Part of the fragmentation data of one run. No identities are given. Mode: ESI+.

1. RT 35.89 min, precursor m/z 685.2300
mass: [359.027, 360.027, 342.017, 355.068, 341.016, 356.068, 221.083, 430.087, 149.044, 285.007, 225.042, 155.009, 299.059, 429.084, 239.094, 222.083, 401.979, 286.009]
i: [100.0, 97.4, 66.0, 65.9, 61.6, 52.4, 45.9, 41.9, 38.7, 31.0, 27.7, 26.8, 23.8, 22.8, 21.9, 18.3, 18.0, 15.4]

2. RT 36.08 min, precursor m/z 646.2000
mass: [597.162, 357.041, 373.067, 611.170, 596.429, 374.050, 375.134, 359.118, 449.084, 447.152, 358.018, 372.131, 448.269, 581.184, 224.970, 223.069, 224.015]
i: [100.0, 21.0, 21.0, 19.1, 18.4, 16.4, 14.9, 13.6, 13.4, 11.9, 11.5, 9.0, 7.8, 6.3, 5.5, 4.5, 4.2]

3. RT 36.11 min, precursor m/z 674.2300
mass: [597.271, 357.044, 373.074, 596.584, 611.245, 359.089, 449.115, 375.124, 374.102, 358.060, 656.602, 447.237, 581.199, 355.115, 372.125, 356.062, 448.097, 657.540]
i: [100.0, 65.1, 48.2, 41.6, 37.7, 37.3, 31.4, 29.8, 26.1, 25.5, 21.3, 21.2, 17.7, 17.6, 17.3, 16.7, 16.0, 11.6]

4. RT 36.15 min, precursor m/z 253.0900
mass: [235.143, 210.937, 194.987, 217.121, 207.180, 193.120, 175.086, 169.071, 196.932, 179.067, 171.145]
i: [100.0, 80.3, 63.1, 19.6, 13.0, 11.8, 8.7, 7.4, 7.1, 5.6, 4.2]

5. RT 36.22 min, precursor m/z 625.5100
mass: [314.248, 313.286, 387.187, 368.281, 315.295, 367.251, 240.252, 239.172, 157.113, 569.508, 339.302, 294.251, 169.073, 144.996, 369.210, 173.062, 201.131, 295.160]
i: [100.0, 93.8, 32.1, 30.5, 29.6, 23.3, 21.9, 21.6, 16.4, 16.2, 15.6, 15.5, 14.4, 14.4, 14.0, 13.7, 13.6, 13.6]

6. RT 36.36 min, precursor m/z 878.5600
mass: [820.642, 791.555, 693.586, 860.678, 861.644, 844.459, 819.652, 818.695, 790.427, 287.068, 574.402, 573.703, 706.646, 780.630, 815.709, 669.325, 445.316, 725.173]
i: [100.0, 86.6, 84.8, 75.9, 29.2, 26.0, 24.1, 22.9, 22.2, 21.6, 20.8, 20.5, 16.9, 14.0, 13.4, 13.1, 12.6, 12.0]

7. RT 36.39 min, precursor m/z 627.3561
mass: [341.273, 194.955, 610.385, 609.217, 314.286, 315.303, 564.491, 582.535, 370.305, 240.173, 529.442, 316.353, 269.218, 563.808, 241.198, 569.415]
i: [100.0, 27.7, 15.2, 11.8, 8.5, 7.5, 6.8, 5.6, 5.2, 4.9, 4.8, 4.8, 4.7, 4.5, 4.4, 4.0]

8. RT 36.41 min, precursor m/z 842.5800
mass: [625.550, 624.582, 657.622, 623.555, 361.225, 797.559]
i: [100.0, 24.5, 16.4, 13.7, 4.6, 4.2]

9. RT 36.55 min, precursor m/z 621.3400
mass: [621.346, 415.164, 565.247, 239.014, 337.162, 224.995, 229.030, 416.067, 509.197, 161.024]
i: [100.0, 89.7, 30.1, 15.2, 14.0, 13.3, 8.6, 5.5, 5.1, 3.6]

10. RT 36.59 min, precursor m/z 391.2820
mass: [279.145, 148.977, 113.098, 260.968, 167.009, 71.102, 373.411]
i: [100.0, 93.4, 35.3, 23.8, 17.5, 11.5, 5.3]

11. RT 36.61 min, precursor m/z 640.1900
mass: [281.066, 297.073, 595.021, 355.090, 298.964, 583.371, 622.472, 373.072, 371.180, 621.652, 582.442, 576.755, 455.449, 593.556, 584.370, 623.586, 559.554, 281.906]
i: [100.0, 90.1, 69.4, 46.7, 32.8, 31.8, 25.3, 20.4, 18.2, 15.4, 12.4, 11.5, 9.5, 8.7, 8.2, 7.9, 5.9, 5.7]

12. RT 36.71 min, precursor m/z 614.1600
mass: [597.014, 299.095, 283.111, 357.069, 281.060, 297.108, 595.898, 359.065, 282.067, 356.077, 354.972, 298.156, 597.718, 301.094, 533.503, 375.208, 373.226, 358.140]
i: [100.0, 17.8, 17.1, 17.0, 15.1, 14.4, 14.1, 10.8, 8.4, 7.8, 7.3, 7.1, 7.0, 6.6, 6.3, 6.2, 5.5, 5.2]

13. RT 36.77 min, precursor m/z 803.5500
mass: [219.173, 184.072, 220.176, 185.075, 221.178, 306.911, 312.904, 260.863, 264.715, 188.854, 521.250, 91.044, 208.796, 183.042, 159.092, 551.859, 346.085, 609.677]
i: [100.0, 89.4, 88.0, 16.2, 14.8, 9.1, 8.3, 7.9, 7.6, 7.1, 6.7, 6.7, 6.6, 6.6, 6.4, 6.4, 6.4, 6.3]

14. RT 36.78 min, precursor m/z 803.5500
mass: [219.113, 220.090, 786.588, 785.933, 221.082, 730.548, 784.687, 203.078, 729.658, 618.591, 204.065]
i: [100.0, 78.3, 46.7, 33.7, 21.6, 16.1, 7.3, 6.8, 6.1, 5.8, 4.1]

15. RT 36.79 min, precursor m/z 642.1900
mass: [593.137, 597.193, 355.110, 371.132, 299.075, 281.063, 282.990, 445.226, 297.056, 298.063, 596.256, 357.118, 607.204, 578.722, 282.035, 301.105, 375.214, 624.576]
i: [100.0, 63.3, 57.5, 41.3, 37.9, 34.8, 34.6, 32.1, 30.9, 24.8, 22.0, 19.7, 19.7, 18.3, 17.1, 14.3, 13.1, 12.8]

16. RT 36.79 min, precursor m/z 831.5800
mass: [219.173, 220.176, 184.072, 283.017, 195.034, 221.180, 116.967, 207.996, 646.490, 185.077, 550.880, 505.225, 455.447, 809.684]
i: [100.0, 72.9, 42.9, 16.4, 14.5, 14.3, 6.2, 5.1, 5.0, 4.6, 4.6, 4.3, 4.2, 4.0]

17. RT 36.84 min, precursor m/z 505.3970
mass: [487.453, 460.433, 283.134, 488.566, 445.431, 417.293, 469.440, 459.441, 447.327, 489.234, 442.426, 155.124, 281.130, 341.227, 282.068, 426.414, 429.411, 424.112]
i: [100.0, 39.9, 26.0, 20.5, 18.2, 17.3, 17.0, 13.4, 9.8, 7.5, 7.2, 6.9, 5.9, 5.7, 5.7, 5.6, 5.5, 5.5]

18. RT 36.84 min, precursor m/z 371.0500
mass: [195.035, 116.968, 329.006, 310.996, 268.949, 371.053, 353.042]
i: [100.0, 15.0, 10.5, 10.3, 8.2, 6.4, 4.4]

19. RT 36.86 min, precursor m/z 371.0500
mass: [328.990, 355.001, 259.118, 194.981, 353.064, 310.978, 294.927, 241.108, 128.980, 147.015]
i: [100.0, 68.6, 34.8, 28.4, 21.7, 11.3, 10.0, 9.3, 8.4, 8.3]

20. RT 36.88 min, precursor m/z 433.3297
mass: [275.092, 289.103, 141.069, 127.096, 85.103, 148.985, 307.212, 293.175, 99.117, 320.937]
i: [100.0, 87.1, 50.1, 42.7, 22.1, 21.9, 13.3, 12.8, 10.8, 4.0]

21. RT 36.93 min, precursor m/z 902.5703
mass: [286.989, 844.752, 817.596, 815.602, 469.426, 470.476, 884.694, 455.289, 639.615, 842.514, 456.380, 647.374, 642.627, 603.745, 885.726, 816.610]
i: [100.0, 17.7, 15.6, 11.8, 8.0, 7.6, 7.5, 7.0, 6.3, 6.1, 5.7, 5.4, 5.2, 4.6, 4.0, 4.0]

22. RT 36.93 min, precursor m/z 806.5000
mass: [806.503, 370.172, 588.337, 184.072, 152.006, 241.155, 219.173]
i: [100.0, 26.1, 18.3, 8.3, 7.3, 5.4, 5.3]

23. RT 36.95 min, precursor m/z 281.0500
mass: [281.050, 265.018, 266.997, 248.986]
i: [100.0, 20.3, 5.8, 0.8]

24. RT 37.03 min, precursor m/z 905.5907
mass: [283.017, 286.988, 600.503, 313.272, 314.276, 645.478, 623.500, 287.992, 95.085, 599.499, 265.008, 288.994, 133.100, 109.100, 105.069, 91.054, 203.177, 119.085]
i: [100.0, 40.1, 39.0, 33.0, 22.1, 14.3, 13.2, 10.6, 7.8, 7.0, 5.8, 5.4, 4.9, 4.5, 4.5, 4.3, 4.0, 4.0]

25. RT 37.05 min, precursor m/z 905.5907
mass: [600.542, 599.554, 645.591]
i: [100.0, 23.2, 12.5]

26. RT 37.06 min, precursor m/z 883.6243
mass: [623.541, 622.627, 283.001, 621.524, 698.619, 624.485, 665.380, 284.052, 601.628]
i: [100.0, 19.8, 15.0, 12.9, 8.3, 7.6, 5.6, 4.6, 4.3]

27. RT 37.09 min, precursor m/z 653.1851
mass: [447.253, 635.555, 597.404, 590.549, 636.590, 589.693, 608.580, 634.825, 595.561, 391.261, 369.299, 607.855, 397.362, 367.375, 195.025, 555.523, 468.499, 342.375]
i: [100.0, 96.4, 63.5, 44.8, 44.3, 36.9, 34.2, 30.1, 30.1, 28.1, 21.8, 21.3, 20.9, 20.9, 20.9, 20.8, 20.4, 18.7]

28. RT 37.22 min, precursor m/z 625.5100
mass: [339.298, 314.271, 313.256, 269.183, 239.271]
i: [100.0, 14.8, 14.6, 6.8, 4.1]

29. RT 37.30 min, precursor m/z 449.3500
mass: [309.183, 141.111, 308.216, 313.266, 142.110, 290.182, 291.152, 431.409, 85.074, 289.218, 307.258, 433.245, 143.159, 393.185, 432.273, 404.393, 100.077, 83.091]
i: [100.0, 66.7, 63.3, 63.2, 52.9, 51.3, 51.1, 34.1, 32.8, 18.4, 17.7, 15.7, 12.6, 12.2, 9.0, 8.9, 8.7, 7.9]

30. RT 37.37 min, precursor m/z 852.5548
mass: [795.658, 835.659, 668.669, 623.616, 525.306, 681.574, 750.166, 231.113, 790.803, 541.282, 793.685, 589.655, 523.428, 836.799, 387.260, 732.467, 419.479, 285.017]
i: [100.0, 62.5, 58.0, 34.0, 30.7, 20.2, 18.9, 18.5, 14.6, 13.2, 12.5, 12.3, 12.1, 11.7, 11.7, 11.5, 11.3, 11.1]

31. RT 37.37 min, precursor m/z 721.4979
mass: [184.072, 100.112, 185.076, 124.999, 608.137, 91.992, 515.283]
i: [100.0, 14.9, 10.3, 5.3, 4.6, 4.1, 4.0]

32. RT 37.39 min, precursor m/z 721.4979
mass: [703.541, 184.061, 658.616, 622.280, 704.462, 623.620, 661.366, 549.533, 595.464, 185.091, 536.469, 580.565, 535.302, 663.480, 577.613, 433.435, 689.402, 633.237]
i: [100.0, 63.7, 34.4, 33.2, 32.6, 32.3, 30.1, 29.2, 26.5, 25.5, 22.6, 21.8, 20.5, 20.4, 19.9, 16.9, 15.8, 15.5]

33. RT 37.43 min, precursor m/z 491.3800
mass: [446.328, 473.397, 445.375]
i: [100.0, 20.5, 12.7]

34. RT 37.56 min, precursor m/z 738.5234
mass: [738.524, 602.691, 720.665, 675.676, 566.825, 266.182, 553.707, 154.986, 549.591, 584.588, 647.446, 455.360, 528.912, 310.304, 245.227, 492.500, 301.313, 664.544]
i: [100.0, 23.4, 19.9, 11.5, 11.0, 10.2, 8.5, 7.3, 6.5, 6.3, 5.9, 5.6, 5.6, 5.6, 5.3, 5.2, 5.1, 5.0]

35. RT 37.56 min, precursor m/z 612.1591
mass: [355.067, 299.060, 281.050, 223.062, 357.066, 285.008, 221.082, 356.069, 225.042, 297.080, 287.004, 149.044, 239.096, 417.033, 286.009]
i: [100.0, 76.7, 62.5, 46.8, 44.9, 19.6, 13.7, 13.6, 11.7, 7.0, 6.4, 6.3, 6.2, 5.2, 4.8]

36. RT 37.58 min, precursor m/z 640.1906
mass: [595.029, 297.065, 281.044, 355.068, 622.526, 577.505, 299.105, 455.340, 621.468, 373.018, 371.100, 583.360, 576.523, 559.508, 623.518, 579.486, 582.379, 584.278]
i: [100.0, 82.5, 71.0, 49.2, 37.9, 30.7, 30.2, 29.6, 23.6, 19.9, 19.0, 17.4, 16.2, 14.6, 13.8, 12.7, 12.2, 11.9]

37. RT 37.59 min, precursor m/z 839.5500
mass: [198.973, 654.548, 184.072, 561.252, 373.209, 216.983, 583.240]
i: [100.0, 18.7, 15.4, 8.6, 8.0, 6.3, 5.6]

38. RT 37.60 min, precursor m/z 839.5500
mass: [654.608, 198.913, 653.830, 821.595]
i: [100.0, 11.2, 11.0, 6.6]

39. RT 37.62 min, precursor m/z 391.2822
mass: [279.119, 148.957, 113.076, 166.965, 261.053, 71.094, 373.265]
i: [100.0, 97.1, 34.3, 22.9, 22.4, 12.0, 8.2]

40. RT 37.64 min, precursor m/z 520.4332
mass: [475.360, 502.392, 503.409, 457.351, 460.446, 439.343, 169.147, 195.153, 390.284, 504.363, 462.441, 123.101, 446.178, 447.369, 419.250, 423.345, 155.155, 415.268]
i: [100.0, 64.7, 60.5, 20.7, 13.9, 10.9, 8.9, 8.3, 6.8, 6.4, 6.2, 6.0, 6.0, 5.8, 5.3, 5.3, 5.2, 5.1]

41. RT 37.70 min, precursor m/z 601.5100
mass: [314.240, 313.248, 315.237, 265.218, 263.184, 319.239, 270.202, 269.182]
i: [100.0, 65.1, 51.2, 9.4, 8.1, 7.6, 7.3, 6.0]

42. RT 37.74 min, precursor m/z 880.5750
mass: [575.576, 623.668, 793.621, 862.650, 695.599, 258.113, 287.084]
i: [100.0, 14.6, 11.6, 8.1, 8.0, 4.7, 4.6]

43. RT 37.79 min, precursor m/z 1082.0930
mass: [1065.070, 601.052, 573.146, 1063.664]
i: [100.0, 53.5, 21.0, 6.3]

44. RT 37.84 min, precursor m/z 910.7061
mass: [650.562, 648.606, 649.671, 892.647, 725.701, 575.546, 283.069, 836.668, 893.579, 358.117, 605.534, 651.585, 825.671, 875.062, 850.722, 849.446, 875.889, 604.312]
i: [100.0, 42.1, 42.0, 30.9, 24.9, 18.9, 16.1, 14.9, 13.8, 11.9, 11.5, 11.5, 11.3, 10.7, 9.9, 9.8, 9.1, 8.0]

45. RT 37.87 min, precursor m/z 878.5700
mass: [820.587, 860.645, 791.536, 693.477, 672.041, 287.044, 819.615, 618.534, 815.621, 385.318, 842.411, 727.433, 616.471, 649.735, 818.861, 579.443, 599.511, 746.559]
i: [100.0, 57.1, 50.2, 47.9, 15.8, 14.3, 14.2, 13.4, 10.6, 9.0, 7.9, 7.0, 6.5, 6.3, 6.0, 5.8, 5.7, 4.9]

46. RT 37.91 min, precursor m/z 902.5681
mass: [456.473, 455.387, 470.410, 287.019, 469.425, 817.580, 642.724, 844.723, 884.651, 815.684, 772.534, 603.655, 599.608, 625.551, 885.831, 766.608, 813.510, 623.693]
i: [100.0, 75.6, 71.4, 66.2, 50.6, 41.7, 36.5, 29.0, 28.7, 25.1, 17.2, 16.9, 16.8, 14.9, 14.4, 13.5, 12.5, 12.3]

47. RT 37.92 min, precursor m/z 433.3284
mass: [275.086, 289.107, 141.081, 148.996, 127.070, 85.115, 307.139, 293.149, 320.941, 99.085, 323.002]
i: [100.0, 85.4, 48.1, 47.2, 30.2, 21.2, 13.7, 13.7, 11.4, 9.5, 6.2]

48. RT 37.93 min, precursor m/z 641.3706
mass: [194.964, 624.445, 195.980, 593.212, 625.502, 355.108, 623.759, 579.552, 371.043, 561.427, 281.095, 607.130, 568.484, 597.382, 545.451, 297.084, 584.344, 445.208]
i: [100.0, 47.4, 32.9, 28.1, 25.6, 23.5, 16.9, 16.3, 16.1, 15.1, 9.9, 9.4, 8.8, 8.7, 8.6, 8.2, 7.7, 7.2]

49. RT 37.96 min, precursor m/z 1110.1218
mass: [1092.957, 1091.728, 739.617, 675.604, 494.124, 791.602, 748.633, 940.795, 766.590, 1093.830, 979.520, 1050.521, 811.772, 1074.843, 767.575, 789.632, 862.671, 985.477]
i: [100.0, 71.7, 37.1, 33.9, 30.8, 30.4, 30.2, 29.5, 27.9, 27.0, 26.2, 26.1, 26.0, 25.7, 23.2, 22.0, 21.3, 19.0]

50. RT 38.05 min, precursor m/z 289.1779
mass: [271.259, 244.267, 106.141, 272.185, 243.217, 253.301, 247.253, 229.118, 228.284, 230.003, 205.173, 227.196, 219.179, 225.049, 179.195, 177.112, 171.149, 222.948]
i: [100.0, 40.8, 33.8, 28.6, 24.5, 19.9, 17.0, 15.6, 15.5, 13.8, 12.7, 11.9, 10.8, 9.7, 9.6, 8.6, 8.2, 7.8]

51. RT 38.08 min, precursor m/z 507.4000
mass: [489.402, 462.293, 448.496, 461.452, 490.325, 225.002, 155.128, 471.462, 195.083, 308.165, 463.190, 409.356, 472.455]
i: [100.0, 85.4, 21.6, 16.0, 12.3, 10.8, 9.2, 8.1, 6.2, 6.1, 5.3, 4.7, 4.2]

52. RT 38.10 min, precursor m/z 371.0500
mass: [329.004, 355.072, 259.124, 194.991, 353.099, 294.984, 147.025, 241.147, 128.991, 310.992]
i: [100.0, 74.4, 32.6, 30.2, 22.6, 12.1, 11.3, 10.6, 10.6, 10.4]

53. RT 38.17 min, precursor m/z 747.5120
mass: [575.568, 729.624, 183.979, 649.702, 469.478, 730.692, 576.552, 313.375, 688.960, 301.292, 491.405, 606.613, 467.355, 711.827, 562.683, 339.695, 613.183, 337.359]
i: [100.0, 40.6, 14.2, 12.8, 11.3, 9.6, 8.3, 7.8, 7.7, 7.6, 7.6, 7.1, 5.9, 5.2, 5.2, 4.7, 4.6, 4.5]

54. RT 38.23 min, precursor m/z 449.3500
mass: [141.050, 291.108, 290.124, 142.052, 309.128, 289.075, 308.141, 85.106, 99.033, 313.234, 86.093, 143.094, 100.119, 307.197, 431.260, 148.983, 393.132]
i: [100.0, 94.3, 84.3, 83.8, 60.5, 55.6, 50.0, 33.1, 29.4, 21.3, 18.5, 18.2, 15.9, 15.0, 11.2, 6.7, 4.9]

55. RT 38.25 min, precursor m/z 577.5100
mass: [320.261, 264.176, 263.173, 319.262, 240.164, 321.254, 239.157, 265.148, 503.457, 246.186, 163.118, 502.486, 245.293, 241.252, 135.069, 137.039, 521.550, 175.151]
i: [100.0, 76.3, 64.2, 57.7, 57.5, 56.3, 47.8, 45.4, 41.1, 23.0, 20.3, 17.9, 16.8, 15.8, 13.7, 13.3, 13.0, 12.6]

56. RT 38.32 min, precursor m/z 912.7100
mass: [649.560, 652.651, 894.826, 792.743, 877.780, 894.065, 727.743, 713.533, 852.833, 880.588, 802.570]
i: [100.0, 31.2, 17.7, 13.3, 7.2, 6.6, 5.5, 5.4, 4.9, 4.4, 4.0]

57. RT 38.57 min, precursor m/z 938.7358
mass: [753.625, 921.634, 878.642, 894.960, 857.789, 903.205, 842.761, 614.526, 838.672, 861.305, 744.720, 792.634, 837.050, 341.110, 549.464, 893.664, 797.559, 467.460]
i: [100.0, 79.3, 70.8, 64.3, 54.6, 47.7, 47.6, 41.6, 37.8, 37.3, 37.0, 33.0, 32.6, 31.2, 30.0, 29.7, 28.8, 27.9]

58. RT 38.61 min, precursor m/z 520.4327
mass: [502.507, 475.416, 503.447, 447.431, 501.737, 457.306, 184.092, 476.271, 478.551, 462.154, 390.379, 460.373, 504.193, 281.102, 155.118, 474.548, 421.428, 366.996]
i: [100.0, 78.2, 68.1, 30.6, 26.0, 25.8, 13.8, 13.4, 13.1, 12.0, 12.0, 11.9, 8.7, 8.7, 8.7, 8.5, 7.7, 7.3]

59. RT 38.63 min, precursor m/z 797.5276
mass: [184.072, 369.276, 625.515, 185.076, 313.272, 313.251]
i: [100.0, 15.7, 10.7, 10.2, 8.7, 8.5]

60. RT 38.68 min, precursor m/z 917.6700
mass: [470.299, 471.311, 469.341]
i: [100.0, 63.6, 56.4]

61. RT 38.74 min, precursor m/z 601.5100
mass: [314.248, 313.230, 315.233, 265.182, 263.177, 319.197, 270.122, 527.428, 345.205, 203.178, 583.456, 269.161]
i: [100.0, 61.8, 49.9, 14.6, 12.2, 11.8, 6.7, 5.4, 5.3, 4.9, 4.2, 4.0]

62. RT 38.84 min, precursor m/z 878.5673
mass: [791.517, 860.535, 793.583, 693.521, 820.675, 618.672, 861.658, 599.628, 671.525, 575.548, 607.467, 842.758, 819.665, 797.604, 577.773, 556.426, 844.592, 623.539]
i: [100.0, 83.3, 64.1, 54.3, 35.6, 28.8, 25.5, 22.9, 22.2, 21.2, 19.3, 17.4, 15.0, 14.9, 14.5, 14.5, 13.1, 12.8]

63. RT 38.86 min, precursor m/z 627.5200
mass: [341.270, 340.267, 339.266, 627.528, 370.363, 609.529, 314.294, 269.271, 371.216, 313.255, 203.147, 469.355, 342.112, 610.408]
i: [100.0, 64.6, 32.5, 17.6, 9.7, 8.9, 7.4, 7.1, 7.0, 5.3, 5.1, 5.1, 4.6, 4.2]

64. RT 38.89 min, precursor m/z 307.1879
mass: [149.013, 166.980, 289.136, 141.115]
i: [100.0, 26.7, 26.1, 23.8]

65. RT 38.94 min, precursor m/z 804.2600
mass: [503.140, 429.100, 371.085, 445.126, 281.033, 741.250, 785.581, 355.060, 184.009, 619.615, 419.298, 418.288, 786.613, 519.179, 386.289, 297.048, 385.350, 267.019]
i: [100.0, 56.6, 54.7, 52.1, 46.4, 44.8, 44.3, 35.5, 32.9, 30.5, 28.9, 26.4, 21.1, 19.3, 18.0, 17.4, 16.1, 10.4]

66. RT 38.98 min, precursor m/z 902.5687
mass: [884.661, 470.369, 844.727, 469.463, 456.505, 455.433, 791.747, 717.695, 287.046, 842.462, 815.630, 885.778, 803.761, 603.952, 643.660, 857.744, 730.738, 868.761]
i: [100.0, 75.0, 67.5, 63.9, 58.2, 54.1, 46.5, 46.5, 38.0, 37.6, 35.4, 29.0, 26.2, 24.7, 20.6, 16.6, 15.7, 15.4]

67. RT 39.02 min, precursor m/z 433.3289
mass: [275.088, 289.049, 141.086, 127.050, 148.948, 320.935, 293.149, 307.158, 322.925, 99.087, 415.389, 345.001]
i: [100.0, 96.4, 56.2, 49.1, 39.6, 25.1, 24.9, 22.5, 22.1, 13.6, 7.6, 4.0]

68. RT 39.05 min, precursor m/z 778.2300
mass: [743.141, 505.105, 503.224, 371.118, 447.113, 373.151, 431.162, 281.023, 429.150, 504.128, 521.258, 355.110, 283.078, 357.176, 446.136, 445.255, 184.057, 372.137]
i: [100.0, 25.5, 13.4, 12.9, 12.4, 12.3, 11.2, 10.5, 9.4, 9.3, 8.4, 7.9, 7.5, 7.1, 6.9, 6.1, 5.7, 5.2]

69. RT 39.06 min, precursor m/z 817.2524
mass: [601.595, 600.587, 633.742, 800.658, 645.589, 646.596, 183.993, 599.514, 799.734]
i: [100.0, 35.5, 23.4, 9.5, 9.5, 7.5, 5.6, 5.1, 4.2]

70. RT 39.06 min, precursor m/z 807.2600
mass: [744.041, 506.101, 505.143, 430.134, 504.142, 282.055, 431.158, 432.097, 372.079, 281.070, 283.051, 751.496, 447.207, 373.174, 665.541, 448.167, 357.110, 374.140]
i: [100.0, 73.3, 33.9, 32.9, 30.3, 27.3, 27.0, 26.1, 24.3, 23.9, 21.2, 20.5, 20.3, 20.0, 19.8, 18.5, 17.8, 17.5]

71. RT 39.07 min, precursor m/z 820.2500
mass: [195.002, 184.072, 222.013, 647.496, 625.514, 648.497, 626.519]
i: [100.0, 45.9, 12.5, 10.1, 9.0, 5.6, 4.9]

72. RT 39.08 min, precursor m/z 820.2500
mass: [647.570, 648.562, 602.582, 625.578, 194.946, 183.998, 626.677, 575.690, 603.566, 601.582]
i: [100.0, 48.2, 16.3, 14.3, 12.2, 6.8, 5.9, 4.5, 4.4, 4.1]

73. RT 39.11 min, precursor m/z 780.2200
mass: [745.252, 744.419, 507.129, 373.044, 506.196, 431.142, 505.092, 183.974, 357.092, 447.072, 433.112, 374.049, 449.202, 504.176, 448.120, 283.924, 762.643, 375.117]
i: [100.0, 27.8, 26.6, 21.0, 19.6, 16.9, 16.7, 16.0, 13.0, 12.7, 12.6, 11.3, 11.0, 10.2, 9.4, 8.6, 8.2, 8.0]

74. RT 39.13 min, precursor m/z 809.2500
mass: [623.552, 624.544, 746.272, 184.092, 506.128, 790.663, 507.126, 432.117, 448.260, 505.147, 745.598, 508.194, 637.610, 373.124, 283.046, 447.182, 431.172, 791.648]
i: [100.0, 76.0, 40.8, 33.8, 25.1, 20.5, 18.9, 18.8, 18.6, 16.1, 16.1, 16.0, 15.4, 15.2, 14.9, 12.9, 12.1, 12.1]

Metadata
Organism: Mus musculus
Instrument: LTQ Orbitrap Velos
Preparation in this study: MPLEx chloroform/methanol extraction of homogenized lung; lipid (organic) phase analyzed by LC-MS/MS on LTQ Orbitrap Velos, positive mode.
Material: lung
Method: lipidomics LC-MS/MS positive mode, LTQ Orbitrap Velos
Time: 7 days
Study: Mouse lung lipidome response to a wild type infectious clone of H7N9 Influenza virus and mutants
